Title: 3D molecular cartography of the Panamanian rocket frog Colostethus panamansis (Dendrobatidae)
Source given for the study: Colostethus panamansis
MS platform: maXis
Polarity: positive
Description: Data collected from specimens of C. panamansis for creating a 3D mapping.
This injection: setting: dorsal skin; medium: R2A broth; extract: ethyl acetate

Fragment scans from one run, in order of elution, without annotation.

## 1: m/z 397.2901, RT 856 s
15-100%: 291.172, 292.173, 336.230, 337.224 | 0-15%: 225.112, 225.163, 234.110, 249.115, 268.203, 279.172

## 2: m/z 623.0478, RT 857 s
15-100%: 393.973, 413.977, 455.989, 457.981, 475.992, 477.991, 540.009, 558.012 | 0-15%: 353.956, 541.015

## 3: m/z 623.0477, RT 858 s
15-100%: 331.954, 393.970, 413.981, 415.972, 455.989, 477.989, 540.007, 558.015 | 0-15%: 476.001, 541.003

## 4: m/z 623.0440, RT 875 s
15-100%: 393.971, 455.988, 475.993, 477.990, 540.007, 558.016 | 0-15%: 331.955, 351.961, 413.976, 415.971

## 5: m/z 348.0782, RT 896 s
15-100%: 136.062 | 0-15%: 98.982, 137.064, 164.993, 321.375, 348.075

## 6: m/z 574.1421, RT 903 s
15-100%: 136.062 | 0-15%: 97.030, 113.033, 137.067, 147.075, 227.066, 258.976, 314.277, 482.945, 559.218

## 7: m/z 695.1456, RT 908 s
15-100%: 136.059, 348.068, 622.031 | 0-15%: 98.988, 136.086, 244.122, 349.076, 447.082, 539.978, 590.314

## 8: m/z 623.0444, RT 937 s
15-100%: 393.970, 413.980, 455.986, 475.993, 477.990, 540.005, 558.015 | 0-15%: 331.954, 415.972, 541.009

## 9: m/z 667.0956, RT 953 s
15-100%: 622.029, 623.032 | 0-15%: 138.047, 168.073, 436.446, 477.939, 519.997, 539.999, 553.222, 584.257

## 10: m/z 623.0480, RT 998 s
15-100%: 393.971, 413.978, 415.972, 455.985, 475.994, 477.988, 540.004, 558.016 | 0-15%: 331.953, 541.009

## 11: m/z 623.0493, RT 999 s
15-100%: 393.969, 455.985, 475.994, 477.989, 540.004, 558.017 | 0-15%: 331.953, 413.975, 415.970, 541.004

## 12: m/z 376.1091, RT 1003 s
15-100%: 164.092 | 0-15%: 97.029, 125.042, 139.054, 149.063, 165.097, 166.083, 194.115, 271.859, 292.108

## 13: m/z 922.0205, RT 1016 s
15-100%: 922.009 | 0-15%: 152.057, 163.058, 209.077, 496.019, 622.028, 636.742, 664.642, 776.876

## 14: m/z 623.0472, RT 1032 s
15-100%: 393.971, 413.978, 415.970, 455.985, 475.992, 477.990, 540.004, 558.016 | 0-15%: 331.954, 541.007

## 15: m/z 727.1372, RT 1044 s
15-100%: 152.055, 153.060, 364.064 | 0-15%: 153.040, 366.080, 514.041, 540.001, 621.985, 644.003, 705.980

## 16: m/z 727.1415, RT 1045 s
15-100%: 152.056, 153.060, 364.062 | 0-15%: 168.060, 305.997, 365.075, 420.022, 478.979, 540.001, 602.013

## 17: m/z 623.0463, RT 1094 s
15-100%: 393.974, 413.981, 415.975, 455.991, 475.998, 477.993, 540.010, 558.019 | 0-15%: 331.959, 541.013

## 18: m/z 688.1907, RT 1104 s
15-100%: 152.054, 213.014 | 0-15%: 215.016, 225.046, 299.073, 359.027, 479.164, 574.203, 575.639, 685.395

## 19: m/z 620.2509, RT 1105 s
15-100%: 393.969, 455.983, 475.991, 477.987, 540.003, 558.014 | 0-15%: 331.953, 413.975, 415.969, 541.008

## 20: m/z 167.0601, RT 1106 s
15-100%: 115.001, 123.091, 133.014, 151.023, 152.017, 153.011 | 0-15%: 109.084, 149.047

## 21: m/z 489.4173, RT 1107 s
15-100%: 444.353, 445.352, 489.411 | 0-15%: 110.069, 137.134, 140.072, 204.118, 226.133, 230.110, 446.346

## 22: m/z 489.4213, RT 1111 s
15-100%: 444.352, 445.350, 446.348 | 0-15%: 103.123, 107.013, 120.069, 300.128, 369.281, 426.344, 444.302

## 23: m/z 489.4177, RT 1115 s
15-100%: 444.348, 445.350, 446.352 | 0-15%: 126.062, 165.105, 264.087, 316.156, 328.266, 344.138, 447.348

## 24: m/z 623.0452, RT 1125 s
15-100%: 393.971, 413.976, 415.971, 455.987, 475.994, 477.989, 540.005, 558.016 | 0-15%: 331.955, 541.008

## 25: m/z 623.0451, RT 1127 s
15-100%: 393.970, 413.975, 415.973, 455.988, 475.994, 477.988, 540.008, 558.017 | 0-15%: 331.954, 351.963

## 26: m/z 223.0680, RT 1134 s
15-100%: 151.024, 158.798, 163.125, 165.016, 169.031, 191.001, 192.977, 207.030, 209.013, 214.992

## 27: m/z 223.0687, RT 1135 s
15-100%: 115.945, 136.088, 182.141, 191.002, 191.996, 194.993, 207.033, 208.031, 209.013, 210.010

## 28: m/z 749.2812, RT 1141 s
15-100%: 109.067, 111.100, 138.048, 313.032, 349.096, 357.326, 437.198, 659.271, 660.280, 661.286

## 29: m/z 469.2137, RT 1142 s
15-100%: 158.101, 159.128, 199.169, 247.101, 266.099, 281.130, 355.195, 369.308, 409.182, 423.173

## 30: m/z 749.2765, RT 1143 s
15-100%: 749.266 | 0-15%: 118.095, 140.964, 249.122, 313.095, 339.143, 357.142, 541.952, 659.265, 703.258

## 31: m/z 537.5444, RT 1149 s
15-100%: 281.296, 282.282, 299.306 | 0-15%: 237.110, 271.079, 283.283, 285.047, 485.298, 494.170, 535.237

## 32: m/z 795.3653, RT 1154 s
15-100%: 116.075, 125.018, 140.063, 240.037, 253.224, 659.343, 705.341, 706.321, 706.364, 757.517

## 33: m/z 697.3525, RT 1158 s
15-100%: 120.077, 181.081, 203.834, 321.238, 333.041, 355.238, 365.182, 379.308, 637.304, 693.565

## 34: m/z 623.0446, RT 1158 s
15-100%: 331.953, 393.970, 455.990, 475.991, 477.990, 540.007, 558.017 | 0-15%: 351.957, 413.976, 541.009

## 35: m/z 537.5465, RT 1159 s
15-100%: 282.279, 283.283 | 0-15%: 255.247, 281.294, 283.021, 285.055, 299.307, 300.306, 445.289, 479.213

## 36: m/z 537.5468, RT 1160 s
15-100%: 282.281, 283.284, 299.307 | 0-15%: 104.073, 170.024, 210.935, 281.293, 299.053, 300.303, 444.277

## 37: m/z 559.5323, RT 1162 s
15-100%: 163.143, 207.105, 241.083, 256.166, 263.197, 298.165, 308.287, 337.163, 339.135, 401.200

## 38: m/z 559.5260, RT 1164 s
15-100%: 125.111, 152.076, 319.224, 333.147, 333.226, 351.058, 401.177, 415.259, 442.190, 517.275

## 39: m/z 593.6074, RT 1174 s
15-100%: 309.328, 310.312, 311.310, 327.338 | 0-15%: 211.030, 277.143, 279.126, 293.177, 322.242, 591.424

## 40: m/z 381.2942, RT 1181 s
15-100%: 112.074, 178.084, 180.103, 225.156, 234.112, 279.170, 282.229, 291.171, 336.231, 337.234

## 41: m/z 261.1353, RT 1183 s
15-100%: 98.092, 125.047, 128.038, 139.110, 155.000, 168.072, 171.010, 188.112, 232.253, 246.110

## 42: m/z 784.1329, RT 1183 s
15-100%: 111.040, 123.043, 141.051, 169.082, 185.075, 229.102, 286.163, 333.042, 554.025, 555.038

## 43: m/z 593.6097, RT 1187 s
15-100%: 309.330, 310.311, 311.314, 327.336 | 0-15%: 273.054, 277.070, 289.163, 445.262, 591.294, 591.398

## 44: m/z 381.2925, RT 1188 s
15-100%: 112.076, 234.111, 279.173, 291.173, 336.229, 337.224, 381.287 | 0-15%: 225.164, 322.213, 349.310

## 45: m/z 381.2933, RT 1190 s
15-100%: 126.095, 180.094, 234.115, 235.117, 263.139, 291.173, 292.169, 336.226, 337.230 | 0-15%: 207.124

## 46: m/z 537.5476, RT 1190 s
15-100%: 282.282 | 0-15%: 281.296, 283.027, 283.284, 299.306, 300.308, 309.330

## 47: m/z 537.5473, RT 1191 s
15-100%: 282.280 | 0-15%: 137.099, 281.293, 283.035, 283.280, 284.280, 299.302, 300.311, 310.312

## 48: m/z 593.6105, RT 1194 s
15-100%: 309.328, 310.309, 311.313, 327.339 | 0-15%: 211.090, 232.955, 304.144, 340.163, 343.217, 591.443

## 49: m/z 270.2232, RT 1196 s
15-100%: 167.117, 207.147, 225.161, 226.163 | 0-15%: 115.038, 140.110, 168.107, 188.114, 230.143, 270.221

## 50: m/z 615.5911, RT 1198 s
15-100%: 133.085, 147.003, 187.064, 228.020, 232.956, 283.169, 315.187, 559.523, 577.288, 577.427

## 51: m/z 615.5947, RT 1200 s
15-100%: 147.007, 216.926, 226.956, 271.111, 556.348, 559.137, 559.525, 560.120, 613.346, 613.556

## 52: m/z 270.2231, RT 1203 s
15-100%: 126.090, 168.101, 207.145, 225.160, 226.152 | 0-15%: 95.086, 98.058, 140.107, 167.120, 230.141

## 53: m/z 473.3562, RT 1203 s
15-100%: 181.128, 200.957, 214.042, 282.072, 287.160, 403.267, 435.297, 470.400, 471.269, 471.330

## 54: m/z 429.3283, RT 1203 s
15-100%: 125.093, 158.964, 226.950, 256.941, 298.167, 315.182, 371.169, 382.249, 427.265, 427.304

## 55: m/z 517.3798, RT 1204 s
15-100%: 181.085, 199.003, 271.197, 515.356 | 0-15%: 123.039, 147.005, 206.895, 217.922, 321.151, 515.305

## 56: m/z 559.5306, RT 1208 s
15-100%: 131.009, 158.963, 216.925, 217.927, 218.917, 226.950, 362.923, 369.037, 503.413, 525.345

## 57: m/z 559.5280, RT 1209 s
15-100%: 132.990, 150.935, 158.963, 216.924, 218.918, 226.956, 352.896, 377.246, 413.317, 495.135

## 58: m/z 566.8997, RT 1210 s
15-100%: 158.962, 226.950 | 0-15%: 159.965, 237.002, 251.038, 281.290, 282.278, 310.304, 362.934, 565.356

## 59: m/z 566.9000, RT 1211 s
15-100%: 158.963, 226.951 | 0-15%: 227.954, 282.282, 294.940, 299.305, 310.308, 311.305, 362.919, 477.212

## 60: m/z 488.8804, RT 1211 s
15-100%: 158.966, 216.923, 226.951, 487.359 | 0-15%: 167.017, 217.083, 218.921, 247.988, 287.156, 423.123
